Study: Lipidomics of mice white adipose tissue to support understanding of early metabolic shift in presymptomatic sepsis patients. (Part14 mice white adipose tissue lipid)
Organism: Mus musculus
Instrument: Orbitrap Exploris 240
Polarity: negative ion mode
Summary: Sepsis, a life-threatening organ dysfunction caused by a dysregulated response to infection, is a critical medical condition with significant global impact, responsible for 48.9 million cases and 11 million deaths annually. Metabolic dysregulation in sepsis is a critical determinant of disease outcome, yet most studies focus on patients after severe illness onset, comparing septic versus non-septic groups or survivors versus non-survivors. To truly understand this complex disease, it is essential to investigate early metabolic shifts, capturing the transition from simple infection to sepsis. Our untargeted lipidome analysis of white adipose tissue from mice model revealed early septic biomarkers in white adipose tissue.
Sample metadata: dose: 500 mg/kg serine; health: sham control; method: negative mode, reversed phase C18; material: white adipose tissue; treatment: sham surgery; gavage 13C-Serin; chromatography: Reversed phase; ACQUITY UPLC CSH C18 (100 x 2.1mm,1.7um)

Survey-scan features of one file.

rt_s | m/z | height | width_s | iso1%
450 | 947.181 | 7.1e6 | 8 | 83
450 | 202.079 | 3.2e6 | 11 | 12
450 | 580.495 | 1.9e6 | 6 | 36
451 | 869.165 | 6.8e6 | 8 | 82
451 | 788.523 | 2.5e6 | 8 | 51
451 | 852.575 | 2.2e6 | 10 | 55
451 | 743.139 | 7.7e7 | 8 | 69
451 | 833.189 | 6.4e6 | 8 | 75
451 | 810.528 | 3.5e6 | 9 | 48
451 | 815.178 | 1.8e6 | 8 | 74
453 | 789.144 | 3.9e6 | 7 | 65
453 | 817.155 | 3.6e6 | 7 | 74
453 | 727.107 | 2.0e6 | 7 | 72
454 | 803.196 | 3.7e6 | 6 | 75
455 | 802.560 | 2.9e7 | 9 | 49
455 | 870.547 | 2.4e6 | 9 | 45
457 | 713.146 | 2.3e6 | 7 | 67
457 | 667.141 | 3.5e7 | 6 | 61
457 | 595.101 | 8.0e6 | 7 | 59
457 | 871.184 | 2.3e6 | 7 | 71
458 | 793.168 | 2.6e6 | 7 | 73
459 | 902.113 | 1.1e7 | 7 | 73
459 | 873.159 | 4.7e6 | 14 | 79
459 | 892.084 | 8.0e6 | 7 | 74
460 | 884.053 | 2.3e6 | 6 | 60
460 | 882.055 | 1.9e6 | 7 | 73
467 | 843.167 | 1.6e6 | 8 | 64
469 | 786.528 | 2.1e6 | 10 | 48
470 | 828.575 | 1.1e7 | 12 | 50
470 | 743.139 | 5.9e6 | 7 | 70
470 | 893.155 | 2.6e6 | 7 | 83
470 | 833.189 | 1.8e6 | 7 | 79
470 | 600.244 | 1.6e6 | 10 | 35
470 | 738.508 | 2.6e6 | 8 | 43
470 | 879.193 | 1.7e6 | 7 | 79
477 | 1032.091 | 6.2e6 | 15 | 72
477 | 1040.122 | 5.7e6 | 16 | 89
477 | 1030.093 | 4.7e6 | 14 | 85
479 | 1024.196 | 4.0e6 | 14 | -
480 | 977.230 | 1.9e6 | 8 | -
481 | 951.234 | 1.0e8 | 7 | 88
481 | 313.078 | 3.7e7 | 7 | 21
481 | 239.060 | 2.5e7 | 7 | -
481 | 223.028 | 1.4e7 | 7 | -
481 | 941.205 | 6.9e6 | 8 | 91
481 | 387.097 | 4.6e6 | 8 | 32
481 | 240.058 | 3.4e6 | 7 | 10
481 | 969.224 | 2.9e6 | 8 | 81
481 | 968.223 | 2.8e6 | 10 | -
481 | 241.056 | 2.6e6 | 7 | -
481 | 978.231 | 2.0e6 | 7 | 74
481 | 224.027 | 1.7e6 | 7 | 13
481 | 297.047 | 3.6e6 | 7 | -
481 | 461.116 | 3.3e6 | 7 | 35
481 | 225.025 | 1.6e6 | 7 | -
482 | 202.079 | 3.3e6 | 15 | -
483 | 1025.196 | 2.1e6 | 13 | -
484 | 1021.197 | 8.0e6 | 13 | 91
484 | 764.523 | 6.2e6 | 10 | 51
485 | 1050.151 | 3.5e6 | 15 | 88
487 | 833.189 | 1.1e7 | 10 | -
487 | 797.604 | 6.3e6 | 9 | 51
487 | 836.187 | 3.6e6 | 10 | 52
487 | 743.139 | 9.6e7 | 9 | 72
487 | 789.144 | 7.3e6 | 9 | 68
487 | 815.178 | 3.0e6 | 9 | 72
489 | 834.189 | 8.6e6 | 10 | 85
489 | 897.186 | 3.1e6 | 9 | 76
489 | 947.181 | 8.5e6 | 10 | 77
489 | 869.165 | 7.5e6 | 10 | 77
489 | 922.077 | 6.3e6 | 7 | 79
489 | 903.153 | 4.1e6 | 8 | 81
490 | 932.106 | 8.7e6 | 8 | 84
491 | 714.508 | 7.2e6 | 9 | 44
491 | 896.185 | 3.5e6 | 9 | -
492 | 567.088 | 2.5e6 | 8 | 51
495 | 746.512 | 8.4e6 | 8 | 46
495 | 667.141 | 2.9e6 | 8 | 62
503 | 893.155 | 1.7e6 | 11 | 84
506 | 740.523 | 1.2e7 | 10 | 47
535 | 722.513 | 1.3e7 | 10 | 46
536 | 1085.128 | 2.2e6 | 9 | 101
538 | 775.597 | 3.2e6 | 10 | 48
541 | 817.157 | 4.1e6 | 9 | 75
541 | 727.107 | 1.7e6 | 9 | 63
542 | 1006.124 | 2.2e6 | 7 | 85
545 | 748.528 | 2.8e6 | 15 | 48
546 | 778.560 | 6.4e6 | 11 | 47
562 | 698.513 | 2.6e6 | 11 | 45
566 | 804.575 | 7.9e6 | 13 | 48
569 | 961.212 | 3.4e6 | 10 | 80
569 | 972.106 | 4.2e6 | 10 | 66
569 | 970.108 | 3.8e6 | 9 | 69
569 | 980.134 | 2.9e6 | 10 | 92
569 | 1006.124 | 2.4e6 | 12 | 81
569 | 727.107 | 1.7e6 | 10 | -
569 | 962.077 | 1.6e6 | 8 | 68
570 | 907.207 | 1.6e6 | 10 | 83
571 | 817.157 | 4.3e6 | 10 | 74
571 | 1021.200 | 1.5e6 | 12 | 92
577 | 572.481 | 2.3e6 | 9 | -
578 | 582.510 | 7.9e6 | 9 | 38
579 | 650.497 | 1.7e6 | 7 | 42
582 | 854.591 | 6.6e6 | 11 | 53
582 | 790.539 | 3.5e6 | 10 | 52
584 | 830.591 | 3.1e6 | 13 | 54
588 | 803.105 | 3.5e6 | 14 | 70
589 | 1048.012 | 1.6e6 | 9 | 75
605 | 206.973 | 5.0e6 | 21 | 5
605 | 898.578 | 3.1e6 | 14 | 52
605 | 830.591 | 4.8e7 | 12 | 50
605 | 804.106 | 1.6e6 | 10 | 74
606 | 893.155 | 6.3e6 | 11 | 81
606 | 960.549 | 1.7e6 | 14 | 55
607 | 965.195 | 1.2e7 | 9 | 94
607 | 875.145 | 4.8e6 | 9 | 80
607 | 803.105 | 2.0e6 | 10 | -
613 | 856.606 | 1.6e6 | 12 | 50
615 | 1025.161 | 7.1e6 | 9 | 96
624 | 1119.137 | 1.8e6 | 18 | -
624 | 819.156 | 1.6e6 | 9 | 46
626 | 1124.169 | 3.3e6 | 16 | 101
626 | 743.139 | 1.1e7 | 9 | 66
626 | 817.157 | 2.2e6 | 9 | 79
627 | 766.539 | 1.5e7 | 11 | 51
627 | 297.047 | 1.9e6 | 10 | 22
628 | 202.079 | 3.0e6 | 8 | 15
628 | 240.059 | 1.9e6 | 9 | 11
628 | 1025.253 | 7.4e7 | 9 | 96
628 | 239.060 | 1.5e7 | 9 | -
628 | 223.028 | 1.1e7 | 10 | -
628 | 1017.222 | 6.1e6 | 12 | 70
628 | 1015.224 | 5.2e6 | 12 | 94
628 | 387.097 | 5.2e6 | 10 | 33
628 | 1042.242 | 3.2e6 | 12 | 90
628 | 1093.239 | 1.9e6 | 11 | 92
629 | 313.078 | 1.6e7 | 10 | 23
629 | 742.539 | 4.1e6 | 12 | 45
629 | 1098.215 | 4.0e6 | 16 | 57
631 | 1095.216 | 7.5e6 | 16 | 89
632 | 1045.240 | 1.7e6 | 12 | -
633 | 1106.110 | 5.9e6 | 20 | 76
633 | 1116.139 | 6.3e6 | 18 | 67
633 | 1114.141 | 5.4e6 | 18 | 94
633 | 1104.112 | 4.2e6 | 20 | 95
652 | 705.512 | 2.4e6 | 10 | 43
654 | 742.539 | 1.3e7 | 11 | 45
654 | 778.338 | 2.5e6 | 16 | -
654 | 776.341 | 2.5e6 | 16 | -
654 | 1025.162 | 1.6e6 | 12 | 93
655 | 206.973 | 2.7e6 | 36 | 5
660 | 774.544 | 1.8e6 | 11 | 52
669 | 249.978 | 1.9e6 | 3 | 7
669 | 235.926 | 1.7e6 | 3 | -
682 | 988.046 | 2.7e6 | 11 | 66
682 | 986.048 | 1.9e6 | 11 | 87
700 | 700.528 | 2.4e6 | 13 | 44
714 | 750.544 | 4.2e6 | 13 | 48
717 | 803.628 | 2.1e6 | 13 | 49
750 | 1036.231 | 2.3e6 | 12 | 89
751 | 832.607 | 3.9e6 | 14 | 51
752 | 1035.230 | 2.7e6 | 12 | -
753 | 1046.124 | 3.8e6 | 13 | 69
753 | 1044.126 | 2.9e6 | 13 | 82
753 | 1054.155 | 2.3e6 | 12 | 88
762 | 1092.058 | 1.5e6 | 12 | 69
764 | 1011.200 | 4.3e6 | 11 | 90
764 | 1001.171 | 1.5e6 | 11 | 84
764 | 1079.188 | 2.5e6 | 12 | 92
765 | 1003.170 | 1.7e6 | 12 | 74
779 | 1102.087 | 2.3e6 | 7 | 70
779 | 1100.089 | 2.0e6 | 7 | 90
781 | 1029.193 | 2.1e6 | 5 | 91
781 | 1003.170 | 1.8e6 | 7 | 73
782 | 1079.188 | 2.8e6 | 6 | 98
782 | 1001.171 | 1.6e6 | 7 | 98
783 | 965.195 | 2.0e7 | 5 | 93
784 | 875.145 | 7.2e6 | 6 | 84
785 | 681.512 | 2.7e6 | 5 | 40
785 | 752.340 | 2.5e6 | 7 | 44
787 | 593.122 | 3.5e6 | 5 | 54
789 | 1190.158 | 4.1e6 | 9 | 74
789 | 1188.159 | 3.3e6 | 8 | 89
789 | 1178.127 | 1.7e6 | 5 | -
790 | 1179.125 | 2.1e6 | 5 | -
791 | 1099.271 | 1.8e8 | 5 | 102
791 | 239.060 | 6.4e7 | 5 | -
791 | 223.028 | 5.2e7 | 4 | -
791 | 313.078 | 2.3e7 | 4 | 18
791 | 1091.241 | 1.2e7 | 4 | 66
791 | 202.079 | 1.1e7 | 5 | 11
791 | 387.097 | 8.7e6 | 5 | 25
791 | 1089.242 | 7.9e6 | 4 | 100
791 | 240.059 | 7.4e6 | 4 | 9
791 | 224.027 | 6.6e6 | 4 | 11
791 | 225.025 | 5.9e6 | 3 | -
791 | 241.056 | 5.6e6 | 5 | -
791 | 1169.243 | 4.8e6 | 5 | 95
791 | 1118.269 | 4.4e6 | 4 | 53
791 | 297.047 | 4.3e6 | 5 | 27
791 | 1180.123 | 3.9e6 | 7 | 75
791 | 1117.268 | 3.8e6 | 4 | -
791 | 203.087 | 3.7e6 | 5 | -
791 | 1167.257 | 3.5e6 | 5 | 96
791 | 1116.267 | 2.9e6 | 5 | -
791 | 744.554 | 1.1e7 | 5 | 44
791 | 1071.167 | 9.4e6 | 5 | 102
791 | 1029.158 | 6.4e6 | 5 | 50
791 | 1115.210 | 5.6e6 | 4 | 78
791 | 812.541 | 1.7e6 | 5 | 45
792 | 803.105 | 3.6e6 | 5 | 80
792 | 965.195 | 5.9e7 | 5 | 91
792 | 875.145 | 2.1e7 | 5 | 85
792 | 1198.188 | 2.8e6 | 7 | 113
793 | 893.155 | 3.6e6 | 6 | 89
793 | 1085.219 | 2.8e6 | 3 | 97
794 | 1011.200 | 7.8e6 | 5 | 91
794 | 1085.128 | 3.8e6 | 5 | 95
796 | 817.643 | 1.9e6 | 5 | 57
796 | 1161.218 | 1.7e6 | 4 | 112
798 | 1003.170 | 2.4e6 | 4 | 73
798 | 1001.171 | 2.2e6 | 4 | -
801 | 1230.205 | 1.6e6 | 12 | -
802 | 1088.153 | 1.7e6 | 5 | 93
803 | 935.112 | 1.7e6 | 6 | 92
803 | 1025.161 | 4.2e7 | 6 | 98
803 | 778.575 | 2.7e6 | 4 | 51
803 | 843.659 | 2.1e6 | 5 | 70
803 | 1090.155 | 1.9e6 | 6 | 60
804 | 1139.154 | 3.6e6 | 6 | 100
804 | 1063.136 | 2.4e6 | 5 | 75
804 | 1061.138 | 1.9e6 | 5 | 96
805 | 951.233 | 7.3e6 | 3 | 86
806 | 1011.200 | 1.3e7 | 8 | 97
808 | 1079.187 | 6.5e6 | 7 | 100
809 | 965.195 | 5.6e7 | 3 | 92
809 | 1003.170 | 7.1e6 | 6 | 67
809 | 1001.171 | 5.9e6 | 5 | 94
809 | 1102.087 | 5.2e6 | 5 | 70
809 | 1100.089 | 4.6e6 | 4 | 86
809 | 1028.181 | 3.8e6 | 3 | 100
809 | 1092.058 | 3.2e6 | 4 | 74
809 | 894.156 | 2.2e6 | 3 | -
809 | 1090.060 | 2.1e6 | 5 | 85
809 | 875.145 | 2.1e7 | 3 | 81
809 | 1110.117 | 2.0e6 | 3 | 92
811 | 951.234 | 4.6e7 | 3 | 91
811 | 1019.221 | 6.3e6 | 3 | 90
811 | 943.203 | 5.3e6 | 3 | 73
811 | 941.205 | 4.7e6 | 3 | 88
811 | 815.178 | 4.1e6 | 4 | 77
811 | 905.228 | 3.2e6 | 3 | -
811 | 906.229 | 3.1e6 | 4 | 83
811 | 743.139 | 2.4e6 | 3 | 63
811 | 593.122 | 2.1e6 | 3 | 54
811 | 1042.121 | 1.8e6 | 3 | 62
811 | 1040.122 | 1.6e6 | 3 | 94
813 | 728.559 | 4.3e6 | 5 | 42
813 | 1109.249 | 1.6e6 | 3 | 79
814 | 965.195 | 7.0e7 | 4 | 92
814 | 875.144 | 2.6e7 | 4 | 83
814 | 803.105 | 5.0e6 | 4 | 74
814 | 893.155 | 3.6e6 | 4 | -
814 | 894.155 | 3.5e6 | 3 | 79
815 | 1011.200 | 1.8e7 | 4 | 90
815 | 857.675 | 3.3e7 | 4 | 53
815 | 925.662 | 3.8e6 | 4 | 46
815 | 778.575 | 2.6e6 | 4 | 58
816 | 1173.290 | 1.6e8 | 3 | 111
816 | 239.060 | 5.0e7 | 3 | -
816 | 313.078 | 2.6e7 | 3 | 19
816 | 1165.261 | 7.2e6 | 4 | 68
816 | 225.025 | 5.2e6 | 3 | -
816 | 1243.263 | 4.4e6 | 5 | 84
816 | 1190.282 | 3.3e6 | 4 | 90
816 | 203.087 | 2.4e6 | 6 | -
816 | 1200.286 | 2.0e6 | 3 | 67
816 | 223.028 | 4.9e7 | 3 | -
816 | 202.079 | 7.8e6 | 6 | 9
816 | 224.027 | 6.9e6 | 3 | 10
816 | 240.059 | 5.7e6 | 4 | 9
816 | 297.047 | 5.1e6 | 3 | -
816 | 1163.265 | 4.9e6 | 4 | 97
816 | 241.056 | 4.6e6 | 4 | -
816 | 387.097 | 3.9e6 | 3 | 36
816 | 1242.277 | 3.2e6 | 4 | -
816 | 1241.276 | 2.5e6 | 4 | -
817 | 831.659 | 2.4e7 | 5 | 55
817 | 1175.181 | 4.4e6 | 13 | 118
817 | 1087.128 | 3.2e6 | 6 | 50
817 | 899.646 | 2.7e6 | 5 | 60
817 | 1085.128 | 2.5e6 | 11 | -
818 | 815.178 | 1.4e7 | 3 | 73
818 | 743.139 | 8.5e6 | 3 | 69
818 | 1272.207 | 2.3e6 | 6 | 108
818 | 905.228 | 2.1e6 | 4 | 82
818 | 593.122 | 2.0e6 | 5 | -
818 | 1115.211 | 1.9e7 | 8 | 108
818 | 1025.161 | 1.2e7 | 8 | 96
818 | 1262.178 | 2.1e6 | 8 | 92
818 | 1099.193 | 1.7e6 | 12 | 71
819 | 1264.177 | 2.8e6 | 5 | 70
819 | 1229.206 | 2.1e6 | 5 | 106
821 | 1161.229 | 2.8e6 | 4 | 79
821 | 1159.238 | 2.3e6 | 3 | 100
821 | 844.651 | 1.6e6 | 4 | 52
822 | 1277.100 | 1.8e6 | 5 | 116
826 | 815.178 | 2.6e7 | 4 | 80
826 | 593.122 | 1.6e7 | 4 | 55
826 | 905.228 | 1.5e7 | 4 | 88
826 | 1025.161 | 9.8e6 | 4 | -
826 | 743.139 | 6.5e6 | 4 | 67
826 | 639.128 | 5.6e6 | 4 | 59
826 | 1019.221 | 5.2e6 | 4 | 91
826 | 1029.159 | 3.4e6 | 4 | -
826 | 941.205 | 2.7e6 | 5 | 85
826 | 968.226 | 1.9e6 | 4 | 82
826 | 1217.134 | 3.7e6 | 4 | 120
827 | 949.163 | 1.6e6 | 6 | 88
828 | 638.573 | 2.4e6 | 4 | 46
829 | 1093.220 | 1.7e6 | 3 | 75
830 | 965.195 | 1.3e7 | 3 | 93
830 | 1056.246 | 5.5e6 | 4 | 93
830 | 1055.245 | 5.2e6 | 4 | -
830 | 875.145 | 3.8e6 | 3 | 83
830 | 1235.145 | 3.4e6 | 3 | 109
830 | 1169.237 | 2.0e6 | 4 | 106
833 | 690.604 | 5.5e6 | 4 | 52
833 | 680.575 | 1.8e6 | 3 | 57
834 | 1338.195 | 2.3e6 | 7 | 82
834 | 664.588 | 2.0e6 | 4 | 44
835 | 743.139 | 2.1e7 | 3 | 73
835 | 965.195 | 1.6e7 | 4 | -
835 | 966.195 | 1.6e7 | 4 | 93
835 | 876.145 | 3.7e6 | 4 | 68
835 | 875.144 | 3.6e6 | 4 | -
835 | 913.662 | 2.7e6 | 5 | 45
835 | 1247.309 | 9.9e7 | 3 | 117
835 | 223.028 | 2.9e7 | 3 | -
835 | 239.060 | 2.2e7 | 3 | -
835 | 313.078 | 2.1e7 | 3 | 21
835 | 1056.246 | 1.6e7 | 4 | 85
835 | 1055.245 | 1.4e7 | 4 | -
835 | 845.675 | 1.3e7 | 5 | 55
835 | 202.079 | 6.7e6 | 4 | 14
835 | 1238.281 | 6.1e6 | 4 | 123
835 | 1237.280 | 4.9e6 | 4 | -
835 | 297.047 | 4.4e6 | 3 | 20
835 | 1317.283 | 4.0e6 | 5 | 88
835 | 224.027 | 3.8e6 | 3 | 10
835 | 225.025 | 3.3e6 | 3 | -
835 | 1264.298 | 3.0e6 | 5 | 101
835 | 387.097 | 2.8e6 | 3 | 36
835 | 240.059 | 2.7e6 | 3 | 11
835 | 1315.294 | 2.3e6 | 4 | 109
835 | 203.087 | 2.2e6 | 4 | -
835 | 1098.201 | 2.2e6 | 4 | 91
835 | 241.057 | 2.2e6 | 3 | -
835 | 952.235 | 1.6e6 | 3 | 59
836 | 1026.162 | 1.1e7 | 4 | 96
836 | 1025.161 | 1.1e7 | 4 | -
836 | 567.088 | 4.8e6 | 3 | 49
836 | 1097.202 | 2.0e6 | 5 | -
836 | 521.082 | 1.6e6 | 4 | 46
837 | 1115.212 | 2.3e7 | 5 | 108
837 | 1328.167 | 2.2e6 | 7 | 83
837 | 1203.176 | 1.6e6 | 5 | -
838 | 1204.177 | 2.0e6 | 7 | 86
841 | 1055.245 | 1.3e7 | 4 | 101
841 | 461.116 | 4.0e6 | 4 | 40
841 | 1157.166 | 3.5e6 | 7 | 85
841 | 507.121 | 1.7e6 | 4 | 45
842 | 1085.128 | 4.6e6 | 7 | 100
842 | 1169.237 | 2.9e6 | 5 | 115
842 | 1093.220 | 2.7e6 | 5 | 71
842 | 1091.221 | 2.2e6 | 5 | 99
842 | 1154.162 | 1.7e6 | 4 | 104
842 | 1144.133 | 1.5e6 | 5 | 87
843 | 789.144 | 1.7e6 | 4 | 65
847 | 1117.211 | 8.0e6 | 5 | -
847 | 1025.162 | 7.8e6 | 7 | 93
847 | 1119.209 | 3.0e6 | 5 | 54
849 | 1085.129 | 3.0e6 | 5 | 97
850 | 1205.261 | 3.1e6 | 11 | 110
851 | 743.139 | 2.9e6 | 6 | 69
851 | 1402.183 | 1.7e6 | 7 | 89
852 | 223.028 | 2.9e7 | 3 | -
852 | 859.690 | 1.5e7 | 5 | 54
852 | 313.078 | 1.4e7 | 3 | 21
852 | 1311.299 | 4.0e6 | 5 | 126
852 | 224.027 | 3.9e6 | 3 | 10
852 | 297.047 | 3.7e6 | 3 | -
852 | 1338.318 | 2.7e6 | 5 | 120
852 | 225.025 | 2.7e6 | 3 | -
852 | 387.097 | 2.6e6 | 3 | 35
852 | 927.677 | 2.2e6 | 5 | 65
852 | 240.059 | 1.8e6 | 3 | -
852 | 1321.329 | 8.5e7 | 3 | 123
852 | 239.060 | 1.4e7 | 3 | -
852 | 202.079 | 4.2e6 | 4 | 11
